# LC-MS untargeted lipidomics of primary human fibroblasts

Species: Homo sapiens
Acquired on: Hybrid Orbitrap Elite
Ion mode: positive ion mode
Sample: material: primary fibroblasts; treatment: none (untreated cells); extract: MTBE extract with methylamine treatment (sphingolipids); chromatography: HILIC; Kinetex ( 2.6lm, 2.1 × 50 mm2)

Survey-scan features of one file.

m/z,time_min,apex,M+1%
295.212,2.14,5.6e3,-
448.290,2.14,5.0e3,-
385.342,2.16,2.1e4,22
400.306,2.16,1.1e4,-
610.468,2.16,5.5e3,-
388.269,2.16,5.2e3,-
427.305,2.16,4.5e3,-
526.446,2.16,4.3e3,-
281.222,2.16,3.8e3,-
437.410,2.17,1.0e4,-
402.094,2.17,7.4e3,-
488.358,2.17,6.6e3,-
516.353,2.17,5.9e3,-
512.822,2.17,5.8e3,-
584.416,2.19,9.1e3,-
614.426,2.19,8.1e3,-
460.363,2.19,7.8e3,-
838.786,2.19,7.1e3,-
457.372,2.19,6.7e3,-
586.394,2.19,6.6e3,-
413.362,2.19,6.6e3,-
402.358,2.19,6.3e3,-
782.724,2.19,4.5e3,-
338.342,2.20,2.6e4,-
850.787,2.20,8.5e3,-
526.838,2.20,7.1e3,-
343.270,2.20,7.1e3,-
612.410,2.20,6.9e3,-
277.201,2.20,6.8e3,-
314.233,2.20,6.5e3,-
329.253,2.20,5.8e3,-
685.203,2.20,5.2e3,-
389.269,2.20,5.1e3,-
638.656,2.20,5.1e3,-
557.424,2.20,4.9e3,-
277.143,2.20,4.6e3,-
292.285,2.20,3.6e3,-
340.296,2.21,3.0e4,29
256.202,2.21,1.7e4,-
303.228,2.21,1.2e4,-
972.793,2.21,1.2e4,-
402.285,2.21,8.7e3,-
409.354,2.21,8.0e3,-
480.379,2.21,7.8e3,-
344.228,2.21,6.7e3,-
284.295,2.21,6.4e3,-
315.228,2.21,6.2e3,-
495.814,2.21,5.9e3,-
662.608,2.21,5.9e3,-
400.217,2.21,5.8e3,-
445.335,2.21,5.6e3,-
314.269,2.21,5.4e3,-
384.296,2.21,5.4e3,-
490.337,2.21,5.1e3,-
588.411,2.21,5.0e3,-
308.280,2.21,4.6e3,-
485.403,2.21,4.4e3,-
288.084,2.23,2.4e4,-
231.170,2.23,1.9e4,-
257.186,2.23,1.7e4,-
393.291,2.23,9.8e3,-
239.175,2.23,7.4e3,-
457.436,2.23,7.3e3,-
836.770,2.23,5.9e3,-
246.218,2.23,5.8e3,-
834.755,2.23,5.6e3,-
628.442,2.23,4.6e3,-
329.255,2.24,1.2e4,-
427.378,2.24,9.2e3,-
554.405,2.24,7.2e3,-
473.366,2.24,7.0e3,-
209.201,2.24,6.9e3,-
373.306,2.24,5.8e3,-
371.279,2.24,5.5e3,-
443.356,2.24,5.4e3,-
487.382,2.24,5.0e3,-
458.347,2.25,1.8e4,-
611.184,2.25,8.3e3,-
460.327,2.25,7.9e3,-
244.191,2.25,7.6e3,-
472.399,2.25,7.4e3,-
852.802,2.25,7.1e3,-
350.326,2.25,6.0e3,-
707.542,2.25,5.2e3,-
944.761,2.27,2.5e4,68
224.165,2.27,1.5e4,-
340.284,2.27,1.2e4,-
354.275,2.27,7.3e3,-
257.197,2.27,7.2e3,-
549.340,2.27,6.7e3,-
688.521,2.27,6.0e3,-
369.263,2.27,5.2e3,-
368.291,2.27,5.2e3,-
600.411,2.27,4.8e3,-
848.770,2.28,8.3e3,-
626.426,2.28,7.1e3,-
502.410,2.28,5.4e3,-
566.569,2.28,5.0e3,-
907.261,2.28,4.0e3,-
484.399,2.30,1.4e4,-
530.368,2.30,8.1e3,-
794.724,2.30,7.5e3,-
269.211,2.30,6.5e3,-
380.327,2.30,5.4e3,-
207.159,2.30,5.1e3,-
398.326,2.30,4.6e3,-
332.139,2.31,1.6e4,-
360.170,2.31,1.5e4,-
327.078,2.31,1.5e4,-
247.165,2.31,1.3e4,-
400.350,2.31,9.7e3,-
626.462,2.31,8.2e3,-
272.172,2.31,7.8e3,-
356.191,2.31,7.6e3,-
401.382,2.31,7.3e3,-
477.368,2.31,6.9e3,-
388.269,2.31,6.1e3,-
714.390,2.32,1.2e4,59
409.379,2.32,1.1e4,-
312.165,2.32,8.5e3,-
360.274,2.32,7.2e3,-
235.169,2.32,5.6e3,-
723.530,2.32,5.2e3,-
234.134,2.32,4.7e3,-
782.724,2.32,3.6e3,-
229.026,2.34,1.6e4,-
710.519,2.34,8.5e3,-
399.322,2.34,8.1e3,-
805.565,2.34,7.8e3,-
640.478,2.34,7.6e3,-
612.181,2.34,5.7e3,-
378.358,2.34,4.5e3,-
1309.625,2.35,1.4e4,-
514.395,2.35,1.3e4,-
311.129,2.35,1.3e4,-
399.068,2.35,8.7e3,-
231.067,2.35,7.8e3,-
350.290,2.35,4.8e3,-
737.546,2.36,1.9e4,36
206.242,2.36,1.4e4,-
408.245,2.36,9.0e3,-
298.274,2.36,7.0e3,-
255.207,2.36,6.5e3,-
810.755,2.36,6.4e3,-
352.306,2.36,5.7e3,-
560.379,2.36,5.4e3,-
413.290,2.36,4.8e3,-
256.264,2.36,4.6e3,-
458.420,2.38,1.2e4,-
520.436,2.38,1.0e4,-
746.502,2.38,8.4e3,-
268.264,2.38,6.6e3,-
600.447,2.38,6.5e3,-
634.452,2.38,6.3e3,-
277.216,2.38,5.5e3,-
640.615,2.38,5.0e3,-
397.342,2.39,1.2e4,-
642.458,2.39,7.0e3,-
331.259,2.39,6.9e3,-
479.392,2.39,6.8e3,-
824.770,2.39,6.5e3,-
373.351,2.39,6.1e3,-
312.265,2.39,5.7e3,-
368.243,2.39,4.2e3,-
444.405,2.40,1.5e4,-
363.293,2.40,9.6e3,-
353.252,2.40,8.5e3,-
402.358,2.40,6.7e3,-
296.207,2.40,6.7e3,-
446.311,2.40,6.5e3,-
504.353,2.40,4.3e3,-
355.295,2.42,3.0e4,-
244.206,2.42,1.6e4,-
268.139,2.42,1.0e4,-
493.408,2.42,9.8e3,-
686.200,2.42,6.1e3,-
332.999,2.42,3.9e3,-
628.499,2.43,2.8e4,38
315.239,2.43,2.0e4,-
289.212,2.43,1.2e4,-
324.273,2.43,9.4e3,-
268.212,2.43,6.8e3,-
476.321,2.43,6.3e3,-
346.259,2.43,5.7e3,-
498.379,2.45,1.3e4,-
430.389,2.45,1.3e4,-
243.170,2.45,1.1e4,-
598.468,2.45,8.4e3,-
432.332,2.45,7.8e3,-
470.420,2.45,6.3e3,-
363.172,2.45,6.0e3,-
384.296,2.45,4.9e3,-
367.268,2.45,4.5e3,-
536.165,2.46,1.8e4,-
500.394,2.46,1.5e4,-
456.332,2.46,6.8e3,-
242.186,2.46,6.8e3,-
383.327,2.46,6.7e3,-
408.368,2.46,6.6e3,-
568.457,2.46,6.5e3,-
596.452,2.46,5.0e3,-
369.125,2.47,6.9e3,-
205.086,2.47,6.8e3,-
456.405,2.47,5.9e3,-
252.997,2.47,5.3e3,-
276.269,2.47,5.1e3,-
485.403,2.47,4.6e3,-
834.238,2.47,4.5e3,-
542.405,2.49,1.7e4,-
250.217,2.49,1.4e4,-
303.239,2.49,1.2e4,-
301.223,2.49,1.1e4,-
722.510,2.49,9.1e3,-
336.311,2.49,8.3e3,-
471.387,2.49,7.8e3,-
438.379,2.49,6.4e3,-
457.371,2.49,6.4e3,-
586.395,2.49,6.3e3,-
513.398,2.49,5.9e3,-
217.155,2.49,5.8e3,-
628.442,2.49,5.7e3,-
602.390,2.49,5.2e3,-
213.123,2.49,5.2e3,-
363.311,2.49,5.0e3,-
656.437,2.49,4.9e3,-
383.279,2.49,4.6e3,-
370.332,2.49,3.9e3,-
210.149,2.50,2.4e4,-
231.067,2.50,1.2e4,-
219.174,2.50,7.9e3,-
876.802,2.50,6.6e3,-
318.275,2.50,6.4e3,-
291.192,2.50,6.3e3,-
368.425,2.50,6.3e3,-
279.232,2.50,6.0e3,-
620.488,2.50,5.9e3,-
354.275,2.50,5.3e3,-
296.233,2.51,1.5e4,-
1016.819,2.51,8.0e3,-
540.389,2.51,7.0e3,-
616.442,2.51,6.6e3,-
290.269,2.51,6.3e3,-
582.593,2.51,6.2e3,-
433.331,2.51,5.4e3,-
698.484,2.51,5.3e3,-
541.429,2.51,4.7e3,-
430.316,2.53,2.2e4,-
416.337,2.53,1.3e4,-
321.254,2.53,8.9e3,-
538.539,2.53,7.5e3,-
281.211,2.53,6.4e3,-
495.814,2.53,6.3e3,-
442.316,2.53,5.6e3,-
866.818,2.53,5.1e3,-
387.330,2.53,4.7e3,-
586.452,2.54,2.8e4,35
503.410,2.54,9.8e3,-
253.191,2.54,9.5e3,-
405.263,2.54,8.9e3,-
472.327,2.54,8.8e3,-
637.596,2.54,8.7e3,-
249.206,2.54,7.5e3,-
822.755,2.54,7.2e3,-
386.290,2.54,7.2e3,-
372.294,2.54,7.1e3,-
759.222,2.54,6.8e3,-
299.314,2.54,6.1e3,-
685.203,2.54,5.9e3,-
670.489,2.54,5.7e3,-
314.269,2.54,5.6e3,-
501.398,2.54,5.5e3,-
456.368,2.56,2.2e4,-
317.243,2.56,2.0e4,-
259.202,2.56,1.2e4,-
400.097,2.56,8.7e3,-
488.358,2.56,6.9e3,-
558.400,2.56,6.7e3,-
350.326,2.56,6.1e3,-
810.755,2.56,6.0e3,-
612.181,2.56,5.8e3,-
387.285,2.56,5.2e3,-
283.282,2.56,4.1e3,-
386.326,2.57,1.6e4,-
988.787,2.57,1.6e4,48
408.245,2.57,1.4e4,-
328.011,2.57,1.3e4,-
298.249,2.57,1.2e4,-
241.191,2.57,9.0e3,-
264.085,2.57,8.2e3,-
328.285,2.57,7.9e3,-
360.274,2.57,6.7e3,-
401.374,2.57,6.1e3,-
431.319,2.57,6.0e3,-
312.253,2.57,5.9e3,-
346.032,2.57,5.7e3,-
445.408,2.57,5.5e3,-
613.555,2.57,5.3e3,-
473.366,2.57,4.7e3,-
416.373,2.58,1.9e4,-
832.241,2.58,1.3e4,-
572.379,2.58,6.6e3,-
372.066,2.58,6.4e3,-
1503.280,2.58,3.8e3,-
667.643,2.60,1.8e4,-
214.253,2.60,7.4e3,-
824.771,2.60,7.3e3,-
330.264,2.60,7.3e3,-
477.368,2.60,7.0e3,-
502.337,2.60,6.9e3,-
738.550,2.60,6.8e3,-
389.345,2.60,6.8e3,-
368.243,2.60,6.4e3,-
560.379,2.60,5.9e3,-
371.279,2.60,5.7e3,-
684.468,2.60,5.6e3,-
558.436,2.60,4.9e3,-
418.316,2.60,4.6e3,-
654.494,2.60,4.5e3,-
224.165,2.60,4.1e3,-
414.321,2.61,1.2e4,-
238.217,2.61,8.5e3,-
411.394,2.61,8.2e3,-
313.127,2.61,7.0e3,-
208.154,2.61,6.8e3,-
668.510,2.61,4.6e3,-
472.436,2.62,8.3e3,-
479.392,2.62,8.0e3,-
379.332,2.62,6.8e3,-
640.478,2.62,6.8e3,-
297.242,2.62,6.6e3,-
356.279,2.62,6.1e3,-
668.619,2.62,5.6e3,-
864.802,2.62,5.4e3,-
513.835,2.62,3.4e3,-
279.182,2.64,1.7e4,-
514.373,2.64,1.4e4,-
598.431,2.64,1.1e4,-
558.421,2.64,9.7e3,-
306.300,2.64,8.4e3,-
568.421,2.64,8.0e3,-
710.519,2.64,6.6e3,-
224.128,2.64,5.9e3,-
796.739,2.65,8.7e3,-
257.186,2.65,7.9e3,-
313.237,2.65,7.6e3,-
668.473,2.65,7.3e3,-
296.306,2.65,7.0e3,-
272.197,2.65,7.0e3,-
277.216,2.65,6.7e3,-
291.243,2.65,6.3e3,-
448.290,2.65,5.6e3,-
678.479,2.65,5.5e3,-
240.181,2.65,4.6e3,-
312.165,2.67,9.0e3,-
833.241,2.67,8.4e3,-
485.811,2.67,7.7e3,-
640.615,2.67,6.9e3,-
448.350,2.67,6.7e3,-
373.350,2.67,6.3e3,-
337.146,2.68,2.2e4,-
282.218,2.68,1.2e4,-
682.488,2.68,8.9e3,-
906.260,2.68,8.2e3,-
582.436,2.68,8.1e3,-
339.345,2.68,7.4e3,-
542.369,2.68,7.3e3,-
478.352,2.68,6.1e3,-
640.587,2.68,5.7e3,-
296.207,2.68,5.6e3,-
443.356,2.68,5.5e3,-
302.233,2.68,5.1e3,-
309.242,2.68,4.6e3,-
222.149,2.68,3.5e3,-
636.592,2.69,1.9e4,-
512.394,2.69,1.3e4,-
554.405,2.69,8.8e3,-
282.290,2.69,8.2e3,-
638.656,2.69,6.5e3,-
698.484,2.69,6.5e3,-
526.446,2.69,6.1e3,-
458.311,2.69,5.6e3,-
470.420,2.69,5.4e3,-
267.196,2.69,5.3e3,-
322.259,2.69,5.2e3,-
401.374,2.69,5.2e3,-
862.786,2.69,5.2e3,-
332.139,2.69,4.9e3,-
639.611,2.71,2.7e4,-
242.287,2.71,2.0e4,-
470.384,2.71,1.9e4,-
428.337,2.71,1.7e4,-
474.342,2.71,1.3e4,-
242.281,2.71,7.3e3,-
356.191,2.71,7.0e3,-
433.331,2.71,5.3e3,-
357.263,2.71,5.3e3,-
306.262,2.71,4.8e3,-
402.321,2.72,1.5e4,-
506.420,2.72,1.5e4,-
414.358,2.72,1.3e4,-
